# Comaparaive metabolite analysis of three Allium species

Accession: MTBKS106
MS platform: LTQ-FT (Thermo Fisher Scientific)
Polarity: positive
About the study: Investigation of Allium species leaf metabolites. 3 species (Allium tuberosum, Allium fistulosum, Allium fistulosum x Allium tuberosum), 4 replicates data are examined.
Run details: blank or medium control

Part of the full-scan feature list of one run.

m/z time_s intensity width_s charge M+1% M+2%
389.116 1953 1.4e4 24 - - -
266.232 1954 3.1e4 121 - - -
810.845 1954 1.3e4 29 - - -
380.023 1956 1.7e4 106 - - -
317.091 1958 3.4e4 10 - - -
1495.686 1958 1.9e4 27 - - -
142.097 1960 3.5e4 35 - - -
179.874 1962 1.3e4 16 - - -
609.239 1964 8.8e3 25 - - -
269.813 1966 2.1e4 33 - - -
609.309 1966 1.7e4 31 - - -
1124.677 1968 1.5e4 19 - - -
534.061 1968 1.2e4 25 - - -
463.122 1968 7.5e3 17 - - -
541.281 1970 2.1e4 45 - - -
1102.669 1970 1.7e4 17 - - -
610.067 1972 1.7e4 37 - - -
579.117 1972 1.4e4 12 - - -
222.016 1972 1.2e4 17 - - -
249.206 1974 3.3e4 167 - - -
316.086 1974 8.9e3 23 - - -
419.190 1976 1.8e4 27 - - -
376.042 1978 4.8e4 652 - - -
317.091 1978 3.5e4 12 - - -
269.810 1978 2.0e4 81 - - -
812.417 1980 2.8e4 29 - - -
470.356 1980 1.8e4 12 - - -
242.074 1987 5.1e4 37 - - -
380.023 1987 1.0e4 19 - - -
142.097 1989 3.2e4 10 - - -
359.750 1989 2.1e4 49 - - -
308.000 1989 1.8e4 140 - - -
536.048 1989 1.7e4 13 - - -
539.623 1991 2.5e4 15 - - -
389.116 1993 1.8e4 11 - - -
142.097 1995 2.8e4 23 - - -
243.073 1995 1.0e4 27 - - -
558.919 1997 4.0e4 23 - - -
382.029 1997 1.8e4 20 - - -
811.453 1997 9.9e3 11 - - -
379.043 1997 9.8e3 19 - - -
818.412 1999 2.0e4 70 - - -
539.610 1999 2.0e4 9 - - -
559.254 2001 1.9e4 58 - - -
182.985 2001 1.4e4 20 - - -
242.077 2002 2.4e4 20 - - -
215.848 2002 1.7e4 20 - - -
222.016 2002 1.5e4 18 - - -
406.138 2004 1.4e4 52 - - -
811.937 2004 7.9e3 9 - - -
359.742 2010 1.6e4 11 - - -
391.284 2010 1.4e4 20 - - -
227.983 2010 1.2e4 17 - - -
481.157 2010 1.2e4 24 - - -
223.064 2012 4.4e4 13 - - -
541.281 2012 2.2e4 17 - - -
810.845 2012 1.5e4 42 - - -
613.164 2012 1.0e4 26 - - -
242.074 2014 4.9e4 17 - - -
481.950 2015 1.6e4 59 - - -
609.310 2015 1.5e4 48 - - -
142.097 2017 2.7e4 17 - - -
316.086 2017 7.7e3 18 - - -
810.344 2019 2.0e4 57 - - -
538.148 2019 1.7e4 39 - - -
380.022 2019 1.4e4 68 - - -
297.082 2021 2.4e4 63 - - -
382.028 2021 2.2e4 11 - - -
470.357 2021 1.9e4 31 - - -
223.015 2023 2.2e4 77 - - -
609.241 2023 1.1e4 17 - - -
215.849 2025 1.7e4 28 - - -
389.116 2025 1.4e4 33 - - -
579.117 2025 1.2e4 35 - - -
375.955 2025 9.4e3 18 - - -
236.184 2026 4.6e4 17 - - -
142.097 2026 3.1e4 20 - - -
610.067 2026 1.9e4 28 - - -
811.877 2026 1.2e4 39 - - -
379.032 2026 7.5e3 11 - - -
359.745 2028 2.1e4 59 - - -
249.206 2030 3.1e4 33 - - -
269.810 2030 2.0e4 24 - - -
481.156 2030 1.4e4 22 - - -
534.061 2032 1.5e4 28 - - -
609.069 2034 3.3e4 56 - - -
539.602 2034 2.0e4 24 - - -
382.028 2034 1.9e4 20 - - -
629.192 2034 1.2e4 13 - - -
563.054 2034 1.1e4 22 - - -
380.043 2034 1.1e4 17 - - -
316.089 2034 8.5e3 22 - - -
264.091 2038 4.4e4 7 - - -
811.938 2038 1.1e4 18 - - -
481.141 2039 2.0e4 65 - - -
269.811 2041 2.3e4 26 - - -
377.047 2043 6.6e3 13 - - -
142.097 2045 2.8e4 15 - - -
236.164 2045 1.9e4 76 - - -
578.812 2045 1.7e4 33 - - -
198.186 2045 1.5e4 22 - - -
382.028 2047 2.0e4 20 - - -
519.139 2047 1.1e4 15 - - -
415.018 2049 3.0e4 43 - - -
559.254 2049 2.0e4 28 - - -
610.260 2049 1.3e4 37 - - -
409.031 2050 1.5e4 33 - - -
812.419 2054 2.4e4 42 - - -
359.750 2054 2.1e4 72 - - -
359.741 2054 1.9e4 13 - - -
464.135 2054 1.2e4 15 - - -
406.138 2054 1.1e4 15 - - -
380.026 2054 1.1e4 28 - - -
555.174 2056 1.6e4 71 - - -
315.089 2058 2.6e4 124 - - -
182.985 2058 1.8e4 48 - - -
609.310 2058 1.1e4 17 - - -
142.097 2060 2.8e4 17 - - -
282.097 2060 1.5e4 18 - - -
215.849 2062 1.5e4 24 - - -
811.452 2062 8.9e3 13 - - -
465.127 2063 1.8e4 55 - - -
317.094 2063 1.6e4 17 - - -
283.100 2065 3.1e4 112 - - -
316.085 2067 9.9e3 11 - - -
242.074 2069 4.9e4 15 - - -
249.206 2069 3.8e4 54 - - -
609.240 2069 1.5e4 80 - - -
538.148 2069 1.3e4 11 - - -
382.029 2071 2.2e4 25 - - -
347.085 2071 2.1e4 30 - - -
536.049 2071 1.9e4 116 - - -
389.105 2071 1.1e4 37 - - -
406.138 2073 1.7e4 11 - - -
481.156 2073 1.4e4 24 - - -
610.258 2075 1.9e4 32 - - -
559.254 2075 1.8e4 15 - - -
282.095 2075 1.1e4 62 - - -
539.620 2077 2.8e4 136 - - -
142.097 2077 2.4e4 17 - - -
359.745 2077 2.1e4 26 - - -
810.845 2077 1.5e4 38 - - -
540.946 2078 5.1e4 95 - - -
558.585 2078 4.3e4 88 - - -
241.072 2078 3.2e4 19 - - -
612.166 2078 1.9e4 34 - - -
683.088 2080 1.7e4 38 - - -
505.099 2082 2.7e4 186 - - -
539.146 2084 1.0e4 21 - - -
563.056 2086 1.6e4 30 - - -
811.452 2086 1.2e4 43 - - -
359.750 2088 2.4e4 106 - - -
610.068 2088 2.1e4 88 - - -
269.809 2088 1.9e4 36 - - -
629.193 2090 2.1e4 28 - - -
1124.679 2090 1.7e4 41 - - -
379.043 2090 1.4e4 13 - - -
317.096 2090 1.3e4 15 - - -
282.097 2090 1.0e4 21 - - -
283.100 2092 3.2e4 45 - - -
535.052 2092 3.1e4 65 - - -
382.029 2092 1.6e4 9 - - -
264.091 2093 4.1e4 11 - - -
315.089 2095 2.7e4 52 - - -
142.097 2095 2.7e4 8 - - -
541.281 2095 2.6e4 21 - - -
578.812 2095 1.7e4 9 - - -
702.214 2095 1.1e4 19 - - -
228.196 2097 2.9e4 15 - - -
519.138 2097 9.5e3 7 - - -
1132.738 2099 1.7e4 21 - - -
481.141 2099 1.5e4 9 - - -
242.077 2101 2.9e4 37 - - -
555.174 2101 1.5e4 30 - - -
142.097 2103 3.1e4 41 - - -
376.032 2103 2.2e4 41 - - -
534.061 2103 1.9e4 17 - - -
315.086 2105 2.5e4 174 - - -
182.985 2105 1.5e4 37 - - -
463.137 2105 1.5e4 24 - - -
318.089 2105 1.3e4 17 - - -
559.253 2106 2.6e4 17 - - -
389.116 2106 2.0e4 15 - - -
419.441 2106 1.6e4 9 - - -
707.995 2106 1.4e4 45 - - -
391.284 2108 1.5e4 87 - - -
810.467 2108 1.1e4 19 - - -
215.848 2110 1.9e4 28 - - -
380.022 2112 1.2e4 50 - - -
481.949 2114 1.3e4 22 - - -
489.036 2116 3.9e4 198 - - -
538.148 2116 2.2e4 20 - - -
539.608 2116 1.8e4 17 - - -
382.029 2118 2.4e4 37 - - -
579.118 2118 1.8e4 51 - - -
409.031 2118 1.6e4 47 - - -
578.311 2119 3.0e4 43 - - -
269.814 2119 1.8e4 28 - - -
242.077 2121 2.5e4 19 - - -
316.086 2121 1.1e4 19 - - -
